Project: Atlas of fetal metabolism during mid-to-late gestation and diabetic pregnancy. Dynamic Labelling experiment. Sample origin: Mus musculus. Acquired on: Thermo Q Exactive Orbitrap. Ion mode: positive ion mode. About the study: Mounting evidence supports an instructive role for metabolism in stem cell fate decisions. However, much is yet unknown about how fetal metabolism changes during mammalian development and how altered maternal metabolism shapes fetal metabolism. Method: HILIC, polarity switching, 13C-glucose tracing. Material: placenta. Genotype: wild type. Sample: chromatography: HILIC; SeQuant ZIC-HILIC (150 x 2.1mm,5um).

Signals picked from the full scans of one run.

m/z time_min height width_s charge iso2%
378.9036 22.75 7.8e3 60 - -
316.9037 22.75 6.6e3 23 - -
290.8830 22.75 6.5e3 30 - -
352.8985 22.75 5.0e3 16 - -
356.8544 22.75 4.7e3 20 - -
346.8935 22.75 4.4e3 13 - -
105.0699 22.75 2.9e3 56 - -
102.0551 22.81 7.6e4 138 1 -
351.4516 22.81 6.2e3 13 - -
393.4426 22.81 6.1e3 13 - -
202.9452 22.81 6.0e3 20 - -
484.8388 22.81 5.4e3 26 - -
126.0660 22.81 4.8e3 274 - -
584.7982 22.81 4.7e3 13 - -
552.8085 22.86 8.6e4 16 - -
592.8002 22.86 4.0e4 16 - -
658.7721 22.86 3.9e4 16 - -
530.8267 22.86 3.6e4 13 - -
614.8088 22.86 3.2e4 20 - -
435.8538 22.86 2.7e4 13 - -
393.8628 22.86 2.5e4 13 - -
499.8264 22.86 1.7e4 20 - -
804.7544 22.86 1.1e4 13 - -
228.0058 22.86 6.2e3 36 - -
97.0398 22.86 5.7e3 258 - -
418.8699 22.86 5.6e3 13 - -
94.0653 22.86 5.0e3 781 - -
123.0915 22.86 3.2e3 36 - -
519.8364 22.92 2.0e4 13 - -
466.8398 22.92 2.0e4 13 - -
654.8266 22.92 1.4e4 17 - -
477.8445 22.92 1.3e4 13 - -
550.8358 22.92 1.1e4 13 - -
113.0597 22.92 9.7e3 307 - -
466.8550 22.92 9.5e3 13 - -
404.4332 22.92 5.8e3 26 - -
128.9481 22.97 5.3e4 17 - -
292.8751 22.97 1.9e4 16 - -
144.9926 22.97 1.8e4 49 - -
167.1062 22.97 1.0e4 357 - -
125.0595 22.97 7.0e3 210 - -
72.0449 22.97 7.0e3 226 - -
234.9290 22.97 6.4e3 40 - -
138.0658 22.97 5.6e3 238 - -
166.9745 23.02 8.2e4 26 - -
220.1324 23.02 8.0e4 13 - -
400.2425 23.02 7.2e4 13 1 -
319.2829 23.02 7.2e4 10 - -
279.1579 23.02 7.1e4 17 1 -
199.1687 23.02 6.8e4 13 - -
161.0956 23.02 6.5e4 16 - -
314.3039 23.02 5.6e4 10 - -
193.1330 23.02 4.8e4 17 - -
296.9250 23.02 4.6e4 20 - -
313.1744 23.02 4.3e4 17 - -
100.0758 23.02 4.3e4 565 - -
286.2729 23.02 4.1e4 10 - -
107.0703 23.02 4.0e4 20 - -
318.2988 23.02 4.0e4 13 - -
111.1168 23.02 3.9e4 13 - -
294.2052 23.02 3.8e4 10 - -
151.0961 23.02 3.7e4 13 - -
283.1642 23.02 3.5e4 13 - -
375.1875 23.02 3.5e4 13 - -
329.0036 23.02 3.1e4 13 - -
327.0066 23.02 3.0e4 13 - -
274.9429 23.02 2.9e4 16 - -
258.2418 23.02 2.8e4 10 - -
415.2096 23.02 2.8e4 10 - -
335.1949 23.02 2.8e4 13 - -
177.0541 23.02 2.6e4 17 - -
212.1637 23.02 2.5e4 13 - -
227.1999 23.02 2.2e4 16 - -
370.2320 23.02 2.2e4 13 - -
123.0803 23.02 2.2e4 20 - -
249.1841 23.02 2.1e4 13 - -
177.1268 23.02 2.0e4 23 - -
256.0579 23.02 1.9e4 33 - -
89.0600 23.02 1.8e4 30 - -
121.1011 23.02 1.7e4 17 - -
213.1840 23.02 1.6e4 13 - -
233.1890 23.02 1.5e4 13 - -
195.1373 23.02 1.5e4 17 - -
226.9037 23.02 1.4e4 16 - -
335.1561 23.02 1.4e4 26 - -
127.1116 23.02 1.4e4 33 - -
139.1113 23.02 1.4e4 30 - -
141.0906 23.02 1.3e4 466 - -
258.2053 23.02 1.3e4 10 - -
153.1269 23.02 1.3e4 23 - -
186.9115 23.02 1.2e4 17 - -
171.1375 23.02 1.2e4 23 - -
112.0758 23.02 1.1e4 67 - -
254.1740 23.02 1.0e4 20 - -
158.1171 23.02 9.5e3 27 - -
215.1634 23.02 8.7e3 298 - -
142.9476 23.02 8.6e3 27 - -
127.9694 23.02 8.3e3 23 - -
185.1531 23.02 7.6e3 30 - -
198.1120 23.02 7.2e3 30 - -
129.0907 23.02 7.1e3 154 - -
157.0855 23.02 6.9e3 184 - -
143.9844 23.02 6.9e3 33 - -
113.0960 23.02 6.0e3 33 - -
158.1535 23.08 7.8e4 16 - -
238.1792 23.08 7.7e4 13 - -
163.0748 23.08 7.7e4 13 - -
250.1768 23.08 7.5e4 13 - -
144.9817 23.08 7.1e4 23 - -
173.1167 23.08 6.3e4 16 - -
180.9634 23.08 6.0e4 66 - -
117.0698 23.08 5.7e4 13 - -
211.1686 23.08 5.3e4 13 - -
335.1238 23.08 4.8e4 10 - -
194.1141 23.08 4.8e4 13 - -
170.1170 23.08 4.6e4 13 - -
95.0857 23.08 4.5e4 17 - -
153.0905 23.08 4.3e4 13 - -
193.1581 23.08 3.9e4 16 - -
280.2623 23.08 3.7e4 13 - -
272.2573 23.08 3.6e4 13 - -
135.0800 23.08 3.5e4 13 - -
146.9799 23.08 3.3e4 20 - -
142.1223 23.08 3.1e4 16 - -
222.1482 23.08 3.0e4 13 - -
214.1793 23.08 2.9e4 13 - -
119.0854 23.08 2.9e4 20 - -
219.0983 23.08 2.8e4 13 - -
175.1476 23.08 2.7e4 10 - -
200.1638 23.08 2.5e4 13 - -
137.0956 23.08 2.4e4 17 - -
125.0960 23.08 2.4e4 17 - -
197.1531 23.08 2.3e4 13 - -
186.1847 23.08 2.3e4 16 - -
156.1378 23.08 2.3e4 16 - -
107.0856 23.08 2.3e4 13 - -
166.0858 23.08 2.2e4 13 - -
198.1846 23.08 2.1e4 13 - -
196.1691 23.08 2.0e4 10 - -
197.1278 23.08 1.9e4 13 - -
183.1011 23.08 1.8e4 17 - -
256.2262 23.08 1.8e4 10 - -
123.1167 23.08 1.8e4 20 - -
154.1222 23.08 1.7e4 16 - -
111.0805 23.08 1.6e4 36 - -
128.9462 23.08 1.5e4 20 - -
152.1065 23.08 1.5e4 10 - -
226.1793 23.08 1.5e4 17 - -
121.9660 23.08 1.4e4 16 - -
135.1164 23.08 1.3e4 17 - -
151.1113 23.08 1.3e4 75 - -
225.1840 23.08 1.3e4 16 - -
209.1531 23.08 1.2e4 10 - -
261.1586 23.08 1.2e4 13 - -
270.2781 23.08 1.2e4 10 - -
183.1375 23.08 1.2e4 13 - -
191.1636 23.08 1.2e4 27 - -
206.9426 23.08 1.2e4 60 - -
243.1481 23.08 1.1e4 13 - -
133.1007 23.08 1.1e4 23 - -
181.1217 23.08 1.1e4 17 - -
164.9295 23.08 1.1e4 23 - -
137.1321 23.08 1.1e4 62 - -
180.1014 23.08 1.0e4 30 - -
184.1691 23.08 9.9e3 13 - -
128.9445 23.08 9.7e3 26 - -
272.9140 23.08 9.7e3 56 - -
81.0702 23.08 9.4e3 43 - -
182.1171 23.08 9.2e3 16 - -
240.2311 23.08 9.2e3 13 - -
169.1218 23.08 8.7e3 40 - -
235.1686 23.08 8.5e3 82 - -
171.1011 23.08 8.4e3 29 - -
93.0701 23.08 8.0e3 26 - -
123.9641 23.08 6.8e3 23 - -
83.0859 23.08 6.0e3 47 - -
268.1030 23.08 5.8e3 496 - -
124.0755 23.08 5.8e3 403 - -
95.0606 23.13 8.2e4 30 1 11
282.2779 23.13 7.7e4 13 - -
228.2314 23.13 6.5e4 13 - -
360.3220 23.13 5.6e4 10 - -
200.2003 23.13 5.0e4 13 - -
310.3092 23.13 5.0e4 10 - -
172.1690 23.13 3.6e4 13 - -
247.1794 23.13 3.2e4 10 - -
210.1846 23.13 2.9e4 17 - -
125.0708 23.13 2.8e4 20 - -
144.1379 23.13 2.3e4 16 - -
220.1689 23.13 2.0e4 13 - -
169.1329 23.13 1.7e4 23 - -
226.1218 23.13 1.6e4 10 - -
284.2936 23.13 1.6e4 10 - -
162.9529 23.13 1.5e4 30 - -
168.1378 23.13 1.4e4 13 - -
209.0591 23.13 1.3e4 20 - -
151.0862 23.13 1.1e4 20 - -
166.1222 23.13 1.0e4 16 - -
113.1086 23.13 9.6e3 13 - -
140.1066 23.13 8.8e3 13 - -
